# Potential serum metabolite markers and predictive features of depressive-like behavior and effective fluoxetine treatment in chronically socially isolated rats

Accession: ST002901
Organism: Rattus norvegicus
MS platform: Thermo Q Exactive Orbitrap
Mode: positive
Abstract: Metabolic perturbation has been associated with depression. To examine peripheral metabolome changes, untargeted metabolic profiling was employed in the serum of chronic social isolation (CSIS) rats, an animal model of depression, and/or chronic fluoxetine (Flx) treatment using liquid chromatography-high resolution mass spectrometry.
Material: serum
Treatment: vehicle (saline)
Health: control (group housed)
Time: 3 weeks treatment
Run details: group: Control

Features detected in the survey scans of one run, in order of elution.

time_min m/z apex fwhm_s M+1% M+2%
23.67 135.0026 1.3e5 329 - -
23.67 158.0962 9.6e4 684 - -
23.67 270.9771 3.4e4 179 - -
23.67 222.1485 2.3e4 348 - -
23.73 74.0600 3.8e5 17 - -
23.73 232.1117 5.3e4 509 - -
23.73 388.3414 3.6e4 272 - -
23.73 83.0800 3.1e4 46 - -
23.78 105.0423 7.9e5 33 - -
23.78 84.0573 3.8e5 33 - -
23.78 114.0912 3.0e5 17 - -
23.78 61.0286 1.9e5 103 - -
23.78 168.1228 1.7e5 548 - -
23.78 138.0547 4.4e4 495 - -
23.78 158.1538 4.1e4 502 - -
23.84 84.0806 9.3e5 70 - -
23.84 130.1589 8.3e5 76 - -
23.84 116.0705 5.2e5 90 - -
23.84 141.1132 2.6e5 13 - -
23.84 76.0393 9.1e4 120 - -
23.84 132.9870 2.2e4 339 - -
23.84 242.9250 2.1e4 96 - -
23.84 276.1953 2.0e4 245 - -
23.84 201.0731 2.0e4 359 - -
23.95 125.0151 2.1e5 20 - -
23.95 83.0690 5.6e4 20 - -
23.95 123.0914 2.6e4 143 - -
24.00 101.0611 2.2e4 110 - -
24.11 84.0609 2.1e4 86 - -
24.17 60.0446 2.5e5 53 - -
24.17 413.2653 4.0e4 222 - -
24.22 83.0687 5.8e4 17 - -
24.22 238.0269 2.1e4 56 - -
24.33 190.9791 1.0e5 37 - -
24.33 192.9761 7.0e4 37 - -
24.33 206.9917 2.2e4 30 - -
24.33 225.1957 2.0e4 542 - -
24.39 114.0912 2.7e5 57 - -
24.39 141.1133 2.2e5 50 - -
24.39 194.9748 3.7e4 33 - -
24.39 204.9947 3.0e4 37 - -
24.45 116.0705 4.1e5 83 - -
24.50 74.0600 3.7e5 20 - -
24.50 72.0808 1.4e5 23 7 -
24.56 84.0573 4.4e5 47 - -
24.56 60.0446 2.6e5 27 - -
24.56 96.0442 2.3e5 589 - -
24.56 102.0548 2.3e5 141 - -
24.61 84.0806 8.4e5 137 - -
24.67 144.9820 8.3e5 43 - -
24.67 167.9983 3.1e4 100 - -
24.72 83.0401 3.8e4 106 - -
24.78 197.0005 1.1e6 33 5 12
24.78 146.9801 8.5e5 124 - -
24.78 154.9900 7.4e5 13 4 -
24.78 138.9951 4.1e5 13 - -
24.78 139.9877 2.8e5 13 - -
24.78 224.0113 2.4e5 57 - -
24.78 110.0199 1.6e5 13 - -
24.78 196.0165 1.5e5 27 - -
24.78 180.9895 1.4e5 13 - -
24.78 181.0141 1.2e5 17 - -
24.78 180.0216 1.1e5 20 - -
24.78 141.9579 1.1e5 13 - -
24.78 169.9770 1.1e5 26 - -
24.78 181.9880 1.0e5 30 - -
24.78 141.9832 1.0e5 13 - -
24.78 153.0107 8.4e4 26 - -
24.78 157.0057 8.1e4 13 - -
24.78 155.9736 7.1e4 17 - -
24.78 226.0117 6.6e4 27 - -
24.78 186.9808 6.4e4 13 - -
24.78 195.0052 6.0e4 40 - -
24.78 200.9962 5.7e4 13 - -
24.78 113.9632 5.6e4 13 - -
24.78 152.9947 5.6e4 13 - -
24.78 137.9872 5.2e4 17 - -
24.78 128.9506 4.5e4 30 - -
24.78 111.9843 3.4e4 27 - -
24.78 153.9931 2.4e4 17 - -
24.78 228.0072 2.3e4 67 - -
24.78 136.9999 2.3e4 13 - -
24.83 130.1589 7.7e5 20 - -
24.83 133.0632 2.3e4 43 - -
24.83 269.2105 1.9e4 97 - -
24.89 84.0573 4.0e5 13 - -
24.89 125.0151 2.5e5 73 - -
24.89 83.0688 7.0e4 37 - -
24.89 240.1006 2.3e4 20 - -
25.00 226.1644 2.5e4 144 - -
25.05 74.0600 3.9e5 13 - -
25.05 141.1132 2.3e5 23 - -
25.17 132.1017 5.2e5 47 - -
25.17 90.0548 3.5e5 67 - -
25.22 88.0756 1.3e6 104 - -
25.22 130.1589 7.6e5 37 - -
25.22 84.0573 4.8e5 50 - -
25.22 100.0788 2.8e4 97 - -
25.28 104.1068 1.5e6 30 - -
25.28 83.0400 4.0e4 30 - -
25.34 61.0286 1.4e5 47 - -
25.39 83.0805 3.2e4 53 - -
25.45 83.0576 4.8e5 57 - -
25.45 96.0572 2.0e4 27 - -
25.61 74.0600 3.1e5 57 - -
25.61 114.0660 2.7e5 40 - -
25.61 125.0151 2.1e5 64 - -
25.67 70.0652 8.1e4 216 - -
25.78 88.0392 3.2e5 30 - -
25.84 130.1589 6.3e5 40 - -
25.84 132.1017 5.4e5 37 - -
25.84 72.0808 1.6e5 24 7 -
25.84 171.1378 6.7e4 572 - -
25.84 83.0399 5.6e4 24 - -
25.84 96.0570 2.3e4 27 - -
25.84 133.0629 2.1e4 34 - -
25.84 183.9850 1.9e4 40 - -
25.89 104.1068 1.4e6 34 - -
25.89 105.0422 9.6e5 164 - -
25.89 64.0159 8.0e5 87 - -
25.89 60.0446 3.0e5 80 - -
25.89 67.0417 1.9e5 97 - -
25.95 83.0802 3.7e4 47 - -
26.01 82.0480 3.0e5 37 - -
26.06 74.0964 1.6e6 20 - -
26.06 83.0524 5.3e4 47 - -
26.12 133.0631 2.1e4 40 - -
26.29 130.1590 5.0e5 20 - -
26.29 123.0551 4.7e5 145 - -
26.29 240.1056 2.7e4 40 - -
26.34 90.0548 3.2e5 20 - -
26.34 114.0661 2.2e5 158 - -
26.34 141.1133 2.1e5 118 - -
26.34 61.0286 1.1e5 77 - -
26.34 83.0806 5.0e4 67 - -
26.34 81.0422 4.7e4 23 - -
26.40 130.1589 4.8e5 37 - -
26.62 88.0756 6.6e5 81 - -
26.62 96.0572 2.6e4 33 - -
26.68 82.0480 3.0e5 20 - -
26.73 132.1018 6.3e5 23 - -
26.73 84.0573 5.3e5 17 - -
26.73 116.0705 4.1e5 81 - -
26.79 83.0577 5.5e5 37 5 -
26.79 88.0392 4.0e5 20 - -
26.79 74.0600 1.9e5 135 - -
26.84 83.0521 7.7e4 34 - -
26.90 124.0392 1.6e5 182 - -
26.90 133.0631 2.7e4 44 - -
26.95 61.0398 6.4e5 50 - -
26.95 88.0392 4.4e5 17 - -
26.95 82.0481 3.1e5 20 - -
26.95 130.0861 3.0e5 91 - -
26.95 83.0810 5.3e4 20 - -
26.95 95.0572 2.5e4 37 - -
26.95 240.1056 2.5e4 50 - -
26.95 96.0571 2.3e4 34 - -
27.01 165.9252 3.0e4 178 - -
27.12 83.0687 9.1e4 30 - -
27.12 95.0562 2.2e4 168 - -
27.18 106.0525 5.5e4 168 - -
27.18 83.0801 5.1e4 41 - -
27.24 90.0548 3.3e5 23 - -
27.29 88.0392 4.4e5 41 - -
27.29 84.0610 2.6e4 27 - -
27.35 132.1017 6.0e5 24 - -
27.35 67.0417 2.1e5 51 - -
27.46 105.0422 5.2e5 27 - -
27.52 61.0399 5.7e5 44 - -
27.63 83.0807 6.0e4 34 - -
27.74 181.9880 6.7e4 108 - -
27.74 106.0523 5.0e4 20 - -
27.74 201.9906 3.4e4 162 - -
27.74 96.0573 3.1e4 206 - -
27.80 144.9820 1.4e6 122 - -
27.80 118.0861 8.9e5 61 - -
27.80 132.1017 7.2e5 24 - -
27.80 108.0680 3.7e5 264 - -
27.80 133.0632 3.8e4 47 - -
27.80 186.9807 3.4e4 81 - -
27.80 242.0752 1.9e4 61 - -
27.80 232.9883 1.9e4 95 - -
27.86 105.0422 5.5e5 151 - -
27.86 64.0160 4.4e5 24 - -
27.86 130.1589 2.6e5 68 - -
27.86 72.0808 1.6e5 47 - -
27.86 93.0446 4.4e4 266 - -
27.86 92.0368 2.8e4 138 - -
27.91 137.9982 2.2e4 34 - -
27.97 83.0553 1.2e5 27 - -
28.02 88.0756 4.0e5 134 - -
28.02 72.0808 1.4e5 37 - -
28.02 81.0471 5.2e4 108 - -
28.02 76.0393 4.6e4 140 - -
28.02 782.5656 2.6e4 154 - -
28.08 132.1017 6.5e5 37 - -
28.08 82.0480 3.4e5 74 - -
28.08 106.0524 5.3e4 24 - -
28.14 282.2782 2.3e4 78 - -
28.14 192.9442 2.2e4 155 - -
